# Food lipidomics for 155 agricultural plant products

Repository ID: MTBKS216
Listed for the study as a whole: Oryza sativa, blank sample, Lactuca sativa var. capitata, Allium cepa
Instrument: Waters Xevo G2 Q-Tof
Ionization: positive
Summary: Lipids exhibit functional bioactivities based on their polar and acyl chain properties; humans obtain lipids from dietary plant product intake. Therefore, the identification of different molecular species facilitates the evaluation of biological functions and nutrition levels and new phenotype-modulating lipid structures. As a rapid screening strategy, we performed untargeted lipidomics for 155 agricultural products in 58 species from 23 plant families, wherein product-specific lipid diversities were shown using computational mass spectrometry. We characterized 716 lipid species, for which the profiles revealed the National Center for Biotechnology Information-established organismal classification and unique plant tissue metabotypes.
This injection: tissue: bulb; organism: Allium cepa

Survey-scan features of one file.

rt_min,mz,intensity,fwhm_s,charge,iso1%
0.48,535.019,6.2e2,1,-,-
0.49,154.964,9.4e2,3,-,-
0.49,190.957,5.4e2,6,-,-
0.49,415.052,5.1e2,1,-,-
0.49,413.038,4.1e2,2,-,-
0.49,383.088,3.6e2,2,-,-
0.49,178.984,3.2e2,1,-,-
0.49,305.017,3.8e2,2,-,-
0.49,171.152,2.9e2,11,-,-
0.49,397.024,8.4e2,2,-,-
0.49,430.946,6.9e2,3,-,-
0.49,306.990,5.3e2,2,-,-
0.49,253.040,3.6e2,2,-,-
0.50,270.918,8.7e2,3,-,-
0.50,182.984,5.4e2,3,-,-
0.50,149.024,3.7e2,5,-,-
0.50,495.000,3.1e2,3,-,-
0.50,226.979,3.1e2,1,-,-
0.50,228.197,5.0e2,2,-,-
0.50,317.980,3.6e2,2,-,-
0.50,306.994,3.5e2,3,-,-
0.50,187.136,2.9e2,3,-,-
0.51,282.998,4.5e2,3,-,-
0.51,170.130,5.3e2,4,-,-
0.51,485.048,5.2e2,2,-,-
0.51,386.965,2.9e2,2,-,-
0.51,264.988,2.8e2,2,-,-
0.51,283.006,2.7e2,3,-,-
0.52,203.055,6.2e2,9,-,-
0.52,307.034,6.1e2,2,-,-
0.52,346.938,5.5e2,2,-,-
0.52,314.972,4.0e2,2,-,-
0.52,203.058,6.7e2,2,-,-
0.52,430.939,5.1e2,3,-,-
0.52,465.100,3.7e2,2,-,-
0.52,122.999,3.0e2,1,-,-
0.52,503.057,8.2e2,3,-,-
0.52,358.013,5.3e2,1,-,-
0.53,255.157,7.6e2,8,-,-
0.54,147.934,6.9e2,3,-,-
0.54,504.942,6.3e2,2,-,-
0.54,114.044,3.3e2,3,-,-
0.54,228.195,3.1e2,3,-,-
0.54,346.932,5.7e2,2,-,-
0.55,155.970,5.3e2,4,-,-
0.55,413.040,3.2e2,7,-,-
0.55,317.987,3.0e2,3,-,-
0.55,392.907,2.9e2,4,-,-
0.55,147.931,7.1e2,6,-,-
0.56,235.028,8.3e2,6,-,-
0.56,171.148,4.8e2,5,-,-
0.56,207.164,3.5e2,3,-,-
0.56,574.934,4.5e2,2,-,-
0.56,348.925,4.1e2,3,-,-
0.56,576.969,3.4e2,2,-,-
0.56,445.003,3.1e2,2,-,-
0.56,397.040,2.8e2,2,-,-
0.56,432.935,4.5e2,2,-,-
0.56,361.003,4.4e2,2,-,-
0.56,395.029,3.7e2,3,-,-
0.56,530.971,2.9e2,2,-,-
0.57,127.110,3.4e2,3,-,-
0.57,307.025,3.3e2,3,-,-
0.57,350.949,2.7e2,3,-,-
0.57,348.955,8.3e2,3,-,-
0.57,171.084,7.4e2,4,-,-
0.57,154.962,7.3e2,2,-,-
0.57,163.024,5.4e2,3,-,-
0.57,426.996,2.9e2,4,-,-
0.58,386.969,3.9e2,4,-,-
0.58,458.974,3.3e2,2,-,-
0.59,190.959,6.7e2,5,-,-
0.59,285.008,4.4e2,5,-,-
0.59,307.031,2.6e2,2,-,-
0.59,381.950,9.1e2,6,-,-
0.59,485.046,8.1e2,4,-,-
0.59,226.970,8.0e2,2,-,-
0.59,358.016,7.0e2,5,-,-
0.59,432.929,6.3e2,2,-,-
0.59,149.020,5.0e2,3,-,-
0.59,170.123,2.8e2,2,-,-
0.60,487.044,4.1e2,3,-,-
0.60,145.069,4.0e2,2,-,-
0.60,250.208,3.6e2,2,-,-
0.60,430.936,7.8e2,3,-,-
0.60,574.954,6.3e2,2,-,-
0.60,188.962,4.7e2,5,-,-
0.61,358.021,4.1e2,3,-,-
0.61,314.962,3.8e2,3,-,-
0.61,161.006,3.8e2,4,-,-
0.61,168.927,3.5e2,5,-,-
0.61,118.087,5.5e2,4,-,-
0.61,147.032,3.4e2,5,-,-
0.62,194.995,6.4e2,3,-,-
0.62,129.101,4.0e2,2,-,-
0.62,447.016,2.9e2,4,-,-
0.62,208.958,2.8e2,5,-,-
0.62,388.967,5.9e2,3,-,-
0.62,155.972,4.9e2,3,-,-
0.62,578.939,3.0e2,4,-,-
0.63,432.943,7.3e2,4,-,-
0.63,170.128,5.6e2,6,-,-
0.64,391.282,2.9e2,4,-,-
0.64,269.002,2.8e2,3,-,-
0.64,196.999,8.4e2,2,-,-
0.64,485.039,7.5e2,3,-,-
0.64,373.005,5.0e2,2,-,-
0.64,146.982,4.2e2,6,-,-
0.64,415.057,4.1e2,2,-,-
0.64,147.930,7.1e2,4,-,-
0.64,129.034,5.8e2,2,-,-
0.64,348.961,5.5e2,2,-,-
0.64,576.933,4.5e2,1,-,-
0.65,251.009,3.0e2,4,-,-
0.66,430.942,5.2e2,2,-,-
0.66,104.983,3.8e2,8,-,-
0.66,197.002,9.2e2,10,-,-
0.66,154.961,6.2e2,1,-,-
0.66,182.986,5.3e2,5,-,-
0.66,517.021,4.8e2,4,-,-
0.66,373.011,4.4e2,1,-,-
0.66,487.017,2.8e2,2,-,-
0.67,168.926,4.2e2,3,-,-
0.67,519.019,3.9e2,2,-,-
0.67,190.958,6.9e2,6,-,-
0.67,298.969,4.2e2,2,-,-
0.67,518.016,3.0e2,1,-,-
0.67,519.008,3.0e2,2,-,-
0.67,350.953,2.8e2,2,-,-
0.68,131.053,6.8e2,14,-,-
0.68,127.113,2.7e2,2,-,-
0.68,348.954,7.6e2,3,-,-
0.68,235.025,6.7e2,2,-,-
0.68,386.961,5.5e2,5,-,-
0.68,517.006,4.6e2,1,-,-
0.69,149.931,7.3e2,8,-,-
0.70,288.287,6.7e2,2,-,-
0.70,176.985,6.2e2,4,-,-
0.70,163.021,2.8e2,3,-,-
0.70,387.979,2.7e2,3,-,-
0.70,388.964,7.7e2,2,-,-
0.70,145.008,5.8e2,1,-,-
0.70,171.149,3.7e2,2,-,-
0.70,187.129,2.6e2,2,-,-
0.71,129.035,4.3e2,2,-,-
0.71,115.073,4.2e2,2,-,-
0.71,127.110,3.7e2,2,-,-
0.72,517.014,6.6e2,3,-,-
0.72,519.017,4.1e2,3,-,-
0.72,268.989,3.4e2,2,-,-
0.72,129.105,2.8e2,1,-,-
0.73,386.976,3.8e2,4,-,-
0.73,195.000,4.0e2,3,-,-
0.73,136.959,3.0e2,4,-,-
0.73,380.927,4.3e2,3,-,-
0.73,168.924,2.6e2,2,-,-
0.74,144.987,4.8e2,2,-,-
0.74,149.022,2.8e2,4,-,-
0.74,129.101,2.7e2,1,-,-
0.74,118.090,2.8e2,3,-,-
0.75,348.955,3.5e2,1,-,-
0.75,244.262,3.5e2,3,-,-
0.76,103.956,2.9e2,2,-,-
0.76,146.980,5.3e2,8,-,-
0.77,466.916,3.7e2,3,-,-
0.77,244.256,4.1e2,4,-,-
0.77,203.054,3.6e2,1,-,-
0.78,155.978,2.7e2,3,-,-
0.79,298.971,5.9e2,9,-,-
0.79,145.008,5.4e2,2,-,-
0.79,386.968,4.2e2,1,-,-
0.79,518.016,3.3e2,2,-,-
0.79,300.970,2.8e2,2,-,-
0.79,118.086,4.7e2,7,-,-
0.80,171.130,4.1e2,1,-,-
0.80,342.915,8.1e2,2,-,-
0.81,390.988,3.5e2,9,-,-
0.81,576.941,8.1e2,3,1,22
0.81,268.995,5.3e2,2,-,-
0.81,381.935,4.5e2,2,-,-
0.82,176.986,5.7e2,3,-,-
0.82,190.957,6.0e2,6,-,-
0.82,171.084,4.5e2,3,-,-
0.82,147.932,9.7e2,18,-,-
0.82,574.943,9.3e2,3,-,-
0.82,149.022,8.9e2,1,-,-
0.82,188.961,7.4e2,2,-,-
0.82,517.018,6.7e2,4,-,-
0.82,466.921,6.0e2,5,-,-
0.82,115.075,3.1e2,2,-,-
0.82,168.928,2.6e2,4,-,-
0.83,146.983,6.5e2,1,-,-
0.83,147.030,4.3e2,2,-,-
0.83,268.003,3.2e2,2,-,-
0.83,422.946,3.1e2,2,-,-
0.83,337.977,2.7e2,4,-,-
0.83,348.952,3.3e2,3,-,-
0.84,464.936,4.1e2,3,-,-
0.84,344.917,3.3e2,2,-,-
0.84,462.900,2.7e2,2,-,-
0.85,217.016,6.2e2,2,-,-
0.85,517.011,6.0e2,4,-,-
0.85,155.976,4.4e2,2,-,-
0.85,519.021,8.0e2,3,-,-
0.85,517.032,3.1e2,3,-,-
0.86,145.013,5.2e2,3,-,-
0.86,129.098,3.4e2,2,-,-
0.86,203.057,3.4e2,1,-,-
0.86,201.044,3.2e2,2,-,-
0.86,230.253,3.1e2,1,-,-
0.86,268.995,4.6e2,2,-,-
0.87,145.011,5.9e2,4,-,-
0.87,153.078,3.0e2,2,-,-
0.87,161.013,2.8e2,2,-,-
0.87,178.999,3.4e2,4,-,-
0.87,464.904,3.0e2,3,-,-
0.87,115.056,2.6e2,2,-,-
0.88,241.201,3.6e2,4,-,-
0.88,171.085,3.4e2,2,-,-
0.88,171.149,5.8e2,3,-,-
0.88,190.959,5.5e2,3,-,-
0.88,209.193,3.6e2,2,-,-
0.88,182.987,3.1e2,6,-,-
0.89,145.015,4.5e2,2,-,-
0.89,129.038,7.0e2,3,-,-
0.90,235.034,5.2e2,2,-,-
0.90,342.931,8.0e2,2,-,-
0.91,190.955,5.1e2,2,-,-
0.91,187.129,3.1e2,4,-,-
0.91,517.020,6.1e2,4,-,-
0.91,557.041,2.9e2,2,-,-
0.92,170.127,7.3e2,1,-,-
0.92,466.917,6.4e2,1,-,-
0.92,190.960,5.3e2,3,-,-
0.92,550.988,4.9e2,2,-,-
0.92,161.009,4.1e2,3,-,-
0.92,163.025,3.7e2,3,-,-
0.92,388.976,3.1e2,1,-,-
0.92,159.084,3.8e2,2,-,-
0.92,209.186,2.8e2,3,-,-
0.93,129.035,5.2e2,2,-,-
0.93,288.290,2.9e2,2,-,-
0.93,136.955,8.2e2,8,-,-
0.93,420.945,6.0e2,2,-,-
0.93,131.050,5.8e2,3,-,-
0.93,155.974,3.8e2,4,-,-
0.93,129.102,2.7e2,2,-,-
0.94,182.984,4.4e2,2,-,-
0.94,342.942,3.5e2,3,-,-
0.95,294.208,8.7e2,1,-,-
0.96,222.116,5.2e2,2,-,-
0.96,517.011,4.6e2,3,-,-
0.96,144.982,7.6e2,4,-,-
0.96,420.960,4.9e2,3,-,-
0.97,182.990,4.4e2,1,-,-
0.97,241.199,3.5e2,2,-,-
0.97,147.028,3.0e2,2,-,-
0.97,269.002,2.9e2,2,-,-
0.97,551.004,6.0e2,3,-,-
0.97,146.984,5.5e2,3,-,-
0.98,149.024,5.4e2,2,-,-
0.98,203.106,3.2e2,2,-,-
0.98,197.001,4.9e2,3,-,-
0.98,146.981,4.4e2,4,-,-
0.98,548.982,2.6e2,3,-,-
0.98,182.981,2.7e2,2,-,-
0.99,171.150,4.7e2,5,-,-
1.00,388.976,3.2e2,5,-,-
1.00,268.990,3.0e2,2,-,-
1.00,222.122,2.8e2,4,-,-
1.00,144.984,6.3e2,3,-,-
1.00,422.958,5.6e2,1,-,-
1.00,115.077,3.8e2,2,-,-
1.00,295.212,3.0e2,3,-,-
1.01,188.957,9.4e2,4,-,-
1.01,188.961,6.8e2,8,-,-
1.01,159.080,4.3e2,1,-,-
1.01,129.104,3.4e2,1,-,-
1.01,710.465,3.1e2,2,-,-
1.02,104.984,3.9e2,1,-,-
1.02,237.028,3.8e2,1,-,-
1.02,170.126,3.6e2,2,-,-
1.03,161.009,5.7e2,5,-,-
1.03,176.987,3.5e2,6,-,-
1.03,201.041,3.0e2,2,-,-
1.04,550.995,6.2e2,4,-,-
1.04,207.157,3.5e2,2,-,-
1.04,199.167,3.7e2,2,-,-
1.05,195.001,3.2e2,5,-,-
1.05,190.958,7.5e2,5,-,-
1.05,277.183,5.8e2,2,-,-
1.05,517.000,3.5e2,2,-,-
1.05,131.055,8.3e2,3,-,-
1.05,174.974,2.9e2,2,-,-
1.06,170.130,6.1e2,2,-,-
1.06,146.983,3.8e2,2,-,-
1.06,118.090,3.4e2,3,-,-
1.06,420.960,4.9e2,3,-,-
1.06,182.983,3.8e2,1,-,-
1.07,190.965,5.0e2,2,-,-
1.07,171.152,3.2e2,8,-,-
1.07,236.034,2.9e2,2,-,-
1.07,147.936,6.5e2,2,-,-
1.07,452.920,4.6e2,3,-,-
1.08,188.959,9.1e2,13,-,-
1.08,163.026,4.1e2,4,-,-
1.08,171.142,3.0e2,4,-,-
1.08,203.056,8.2e2,8,-,-
1.08,169.072,2.9e2,3,-,-
1.08,340.288,4.9e2,2,-,-
1.09,139.115,5.6e2,2,-,-
1.09,118.087,4.9e2,5,-,-
1.09,168.927,5.3e2,3,-,-
1.09,340.283,4.9e2,8,-,-
1.10,104.984,4.0e2,2,-,-
1.10,146.980,3.0e2,7,-,-
1.10,190.959,6.8e2,2,-,-
1.10,498.883,3.2e2,3,-,-
1.11,176.992,4.3e2,3,-,-
1.11,299.977,2.9e2,1,-,-
1.11,280.958,2.8e2,3,-,-
1.11,388.987,8.5e2,5,1,21
1.11,144.985,7.4e2,2,-,-
1.11,397.045,4.9e2,1,-,-
1.12,300.969,4.9e2,2,-,-
1.12,115.074,2.6e2,2,-,-
1.12,340.274,4.2e2,2,-,-
1.12,552.999,4.0e2,3,-,-
1.12,197.002,5.8e2,7,-,-
1.12,330.942,4.4e2,1,-,-
1.12,496.892,3.0e2,3,-,-
1.12,353.262,2.9e2,5,-,-
1.13,235.029,7.4e2,3,-,-
1.13,145.015,4.3e2,11,-,-
1.13,171.147,3.6e2,2,-,-
1.13,168.931,5.8e2,2,-,-
1.13,144.987,4.4e2,5,-,-
1.14,115.056,2.6e2,5,-,-
1.14,190.964,5.1e2,2,-,-
1.14,155.975,3.8e2,2,-,-
1.14,404.963,3.4e2,2,-,-
1.14,217.019,3.1e2,3,-,-
1.14,390.983,3.0e2,5,-,-
1.14,376.921,2.7e2,2,-,-
1.15,149.932,9.1e2,9,-,-
1.15,550.992,5.8e2,4,-,-
1.15,115.077,3.5e2,2,-,-
1.15,280.962,3.6e2,4,-,-
1.15,374.927,3.1e2,1,-,-
1.15,235.023,3.2e2,2,-,-
1.16,136.957,4.4e2,3,-,-
1.16,207.170,4.1e2,2,-,-
1.16,170.129,5.7e2,5,-,-
1.17,551.026,5.1e2,2,-,-
1.17,496.901,3.7e2,2,-,-
1.17,268.994,4.4e2,2,-,-
1.18,168.930,2.6e2,1,-,-
1.18,170.125,6.4e2,2,-,-
1.18,374.911,4.6e2,2,-,-
1.19,267.009,5.4e2,2,-,-
1.19,130.042,3.0e2,1,-,-
1.20,305.294,2.9e2,1,-,-
1.20,201.038,5.6e2,4,-,-
1.21,397.049,5.3e2,5,-,-
1.21,201.043,3.3e2,2,-,-
1.21,170.133,6.6e2,2,-,-
1.21,159.084,5.3e2,1,-,-
1.21,304.284,9.8e2,7,-,-
1.21,190.958,6.6e2,5,-,-
1.22,182.984,4.0e2,2,-,-
1.22,146.983,3.6e2,2,-,-
1.23,200.203,2.9e2,1,-,-
1.23,374.911,2.9e2,2,-,-
1.23,118.092,2.6e2,2,-,-
1.23,170.127,6.9e2,1,-,-
1.23,144.984,6.5e2,2,-,-
1.23,688.478,3.7e2,1,-,-
1.24,550.995,3.9e2,2,-,-
1.24,155.978,5.4e2,2,-,-
1.24,129.039,4.6e2,2,-,-
1.24,159.084,3.1e2,2,-,-
1.24,203.053,3.0e2,4,-,-
1.24,191.064,2.8e2,2,-,-
1.25,190.953,3.7e2,2,-,-
1.25,161.011,2.6e2,3,-,-
1.25,200.197,5.6e2,1,-,-
1.25,171.147,5.4e2,1,-,-
1.25,432.955,3.1e2,2,-,-
1.26,209.083,5.5e2,3,-,-
1.26,536.920,4.6e2,1,-,-
1.26,182.986,4.1e2,3,-,-
1.27,167.035,3.4e2,3,-,-
1.27,205.092,5.5e2,2,-,-
1.27,197.003,4.6e2,3,-,-
1.27,388.989,3.3e2,4,-,-
1.27,211.109,2.9e2,3,-,-
1.27,265.139,4.6e2,2,-,-
1.27,150.028,4.5e2,2,-,-
1.27,191.075,2.6e2,3,-,-
1.28,169.087,3.2e2,1,-,-
